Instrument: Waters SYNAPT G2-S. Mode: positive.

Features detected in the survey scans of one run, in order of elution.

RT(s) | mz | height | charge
8 | 442.159 | 5.4e2 | -
9 | 279.128 | 4.1e2 | -
10 | 1130.275 | 5.6e2 | -
10 | 1130.245 | 4.5e2 | 1
10 | 253.027 | 5.7e2 | -
10 | 104.999 | 4.9e2 | -
10 | 909.206 | 7.5e2 | -
10 | 444.034 | 4.6e2 | -
11 | 1129.283 | 4.2e2 | -
11 | 688.168 | 8.6e2 | -
11 | 242.279 | 3.8e2 | -
11 | 539.138 | 7.6e2 | -
11 | 910.218 | 6.3e2 | -
11 | 550.610 | 4.8e2 | -
11 | 463.089 | 3.8e2 | -
11 | 250.070 | 3.7e2 | -
12 | 237.048 | 4.2e2 | -
12 | 446.038 | 7.1e2 | -
12 | 505.081 | 3.9e2 | -
13 | 1099.267 | 5.3e2 | -
13 | 1056.231 | 5.2e2 | -
15 | 1128.277 | 5.3e2 | -
18 | 800.219 | 5.5e2 | -
19 | 1058.246 | 6.7e2 | -
19 | 237.049 | 5.0e2 | -
19 | 713.033 | 3.7e2 | -
20 | 464.966 | 6.2e2 | -
20 | 951.230 | 4.1e2 | -
20 | 625.966 | 3.9e2 | -
21 | 614.153 | 6.9e2 | -
21 | 237.056 | 5.0e2 | -
21 | 801.202 | 8.2e2 | -
21 | 517.967 | 5.8e2 | -
21 | 338.037 | 4.2e2 | -
21 | 631.083 | 4.0e2 | -
21 | 950.222 | 3.7e2 | -
22 | 415.019 | 4.3e2 | -
22 | 1096.254 | 6.1e2 | -
22 | 487.485 | 4.9e2 | -
22 | 985.230 | 4.0e2 | -
